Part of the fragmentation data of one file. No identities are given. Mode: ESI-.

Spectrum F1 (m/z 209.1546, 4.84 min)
# s > 40 %
209.1549

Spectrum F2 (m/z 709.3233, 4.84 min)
# s > 40 %
253.1447 209.1548
# w ≤ 10 %
709.3232

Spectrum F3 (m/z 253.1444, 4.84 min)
# s > 40 %
253.1445

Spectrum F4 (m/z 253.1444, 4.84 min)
# s > 40 %
209.1549
# w ≤ 10 %
253.1459

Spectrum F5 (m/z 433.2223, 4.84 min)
# s > 40 %
433.2223

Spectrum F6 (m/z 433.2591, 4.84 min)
# s > 40 %
433.2592

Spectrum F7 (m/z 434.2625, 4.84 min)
# s > 40 %
434.2627 265.1443 397.1288
# m 10–40 %
411.1809 112.9855 174.9560 293.1030 253.1443 224.0326 269.1310 266.1476 209.1546 270.1346 398.1326 242.1398
# w ≤ 10 %
369.0613 355.1549 287.1263 371.1493 301.0352 405.2287 305.1394

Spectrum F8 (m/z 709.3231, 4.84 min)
# s > 40 %
253.1447 209.1548
# w ≤ 10 %
709.3239 209.0968

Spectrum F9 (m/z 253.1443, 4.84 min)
# s > 40 %
209.1545
# w ≤ 10 %
253.1449

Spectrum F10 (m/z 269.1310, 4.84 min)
# s > 40 %
269.1309

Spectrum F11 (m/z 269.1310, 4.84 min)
# s > 40 %
269.1313 62.9639

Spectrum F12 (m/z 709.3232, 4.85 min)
# s > 40 %
253.1448 209.1550
# w ≤ 10 %
709.3230

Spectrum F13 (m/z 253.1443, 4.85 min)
# s > 40 %
209.1549
# w ≤ 10 %
253.1454

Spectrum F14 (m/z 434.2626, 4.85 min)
# s > 40 %
434.2631
# m 10–40 %
194.0585 195.0619
# w ≤ 10 %
150.0687 390.2736 151.0720 398.1316 416.2551

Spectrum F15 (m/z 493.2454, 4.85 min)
# s > 40 %
493.2455

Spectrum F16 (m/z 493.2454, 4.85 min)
# s > 40 %
493.2429
# w ≤ 10 %
455.1728

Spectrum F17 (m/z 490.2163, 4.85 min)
# s > 40 %
444.2111 490.2166 462.2221
# m 10–40 %
416.2165 382.2107

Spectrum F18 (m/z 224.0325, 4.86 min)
# s > 40 %
224.0324

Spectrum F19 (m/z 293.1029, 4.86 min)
# s > 40 %
293.1029

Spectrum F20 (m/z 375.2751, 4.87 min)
# s > 40 %
375.2751

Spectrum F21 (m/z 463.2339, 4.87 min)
# s > 40 %
463.2338
# w ≤ 10 %
87.0089

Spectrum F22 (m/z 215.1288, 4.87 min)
# s > 40 %
215.1288

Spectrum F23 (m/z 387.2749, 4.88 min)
# s > 40 %
387.2750

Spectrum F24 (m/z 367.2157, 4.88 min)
# s > 40 %
367.2159

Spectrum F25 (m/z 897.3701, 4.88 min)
# s > 40 %
441.1923 395.1867
# m 10–40 %
113.0245 423.1818

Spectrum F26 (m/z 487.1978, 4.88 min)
# s > 40 %
441.1931 379.1920 487.1927 89.0244

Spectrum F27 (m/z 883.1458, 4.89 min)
# s > 40 %
426.9679
# m 10–40 %
80.9651

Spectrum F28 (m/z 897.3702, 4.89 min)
# s > 40 %
463.2336
# m 10–40 %
464.2365 375.2749 487.1977
# w ≤ 10 %
897.3702 376.2777 465.2382 488.2010

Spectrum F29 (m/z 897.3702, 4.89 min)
# s > 40 %
441.1921 395.1863 113.0246
# m 10–40 %
423.1813

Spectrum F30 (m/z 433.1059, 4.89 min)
# s > 40 %
433.1062

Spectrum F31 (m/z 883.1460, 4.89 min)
# s > 40 %
426.9679
# m 10–40 %
441.1917

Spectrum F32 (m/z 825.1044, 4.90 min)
# s > 40 %
426.9677
# m 10–40 %
80.9651 406.9617

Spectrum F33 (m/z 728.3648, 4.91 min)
# s > 40 %
74.0246 272.1867
# m 10–40 %
130.0510

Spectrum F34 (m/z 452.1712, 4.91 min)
# s > 40 %
452.1711

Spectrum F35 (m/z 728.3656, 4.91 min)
# s > 40 %
272.1872
# m 10–40 %
130.0511 74.0246

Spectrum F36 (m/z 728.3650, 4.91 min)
# s > 40 %
272.1868
# m 10–40 %
130.0510 74.0246

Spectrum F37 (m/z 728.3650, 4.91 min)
# s > 40 %
272.1869
# m 10–40 %
130.0510 74.0245

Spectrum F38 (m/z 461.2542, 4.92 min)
# s > 40 %
461.2542

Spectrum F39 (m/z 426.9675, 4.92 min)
# s > 40 %
426.9675

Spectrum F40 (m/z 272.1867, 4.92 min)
# s > 40 %
272.1867

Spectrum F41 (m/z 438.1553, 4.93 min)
# s > 40 %
438.1556

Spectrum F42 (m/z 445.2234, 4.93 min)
# s > 40 %
445.2229

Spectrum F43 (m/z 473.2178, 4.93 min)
# s > 40 %
473.2179

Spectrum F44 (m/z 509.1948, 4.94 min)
# s > 40 %
441.1915 473.2184 397.2028

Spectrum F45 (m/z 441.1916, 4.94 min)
# s > 40 %
441.1917

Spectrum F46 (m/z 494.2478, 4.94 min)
# s > 40 %
494.1491
# m 10–40 %
494.2442

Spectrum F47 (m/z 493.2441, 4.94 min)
# s > 40 %
493.2435
# m 10–40 %
447.2393

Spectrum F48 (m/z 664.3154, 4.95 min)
# s > 40 %
664.3156

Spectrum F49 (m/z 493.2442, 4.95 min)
# s > 40 %
493.1453 493.2433

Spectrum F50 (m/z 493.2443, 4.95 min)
# s > 40 %
296.2311

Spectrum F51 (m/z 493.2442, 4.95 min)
# s > 40 %
493.1465 493.2465

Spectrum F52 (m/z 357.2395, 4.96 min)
# s > 40 %
357.2396

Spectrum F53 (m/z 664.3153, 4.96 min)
# s > 40 %
664.3162 628.3392 375.1711
# m 10–40 %
503.2913
# w ≤ 10 %
284.1492 357.1604 293.1624 444.1928 262.1235

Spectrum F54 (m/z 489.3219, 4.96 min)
# s > 40 %
489.3220 471.2024

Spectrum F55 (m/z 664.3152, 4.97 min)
# s > 40 %
664.3159 628.3390 375.1709
# m 10–40 %
503.2914
# w ≤ 10 %
284.1496 357.1601

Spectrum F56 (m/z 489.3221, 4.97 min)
# s > 40 %
489.3235 377.2337
# w ≤ 10 %
443.2086

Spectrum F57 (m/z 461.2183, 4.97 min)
# s > 40 %
461.2165

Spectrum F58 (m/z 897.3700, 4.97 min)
# s > 40 %
501.1765 397.2018
# m 10–40 %
473.2178 502.1797 441.1916 426.9675 357.2393 519.2230 398.2051 457.1868 474.2212
# w ≤ 10 %
455.1710 447.2386 477.2128 451.2336 493.2442 442.1951 503.1833 415.2336 431.2072 897.3701 509.1781

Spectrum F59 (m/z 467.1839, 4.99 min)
# s > 40 %
467.1833
# w ≤ 10 %
431.2080

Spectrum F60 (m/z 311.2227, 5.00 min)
# s > 40 %
311.2234
# m 10–40 %
293.2124 183.0121

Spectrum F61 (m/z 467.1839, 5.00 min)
# s > 40 %
467.1847

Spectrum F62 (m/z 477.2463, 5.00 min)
# s > 40 %
431.2072 473.2179
# m 10–40 %
432.2106 477.2463 474.2212
# w ≤ 10 %
419.2075 467.1839 433.2111 473.1813 469.1804 468.1873 420.2110 475.2227

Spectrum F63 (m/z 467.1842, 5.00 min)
# s > 40 %
467.1844
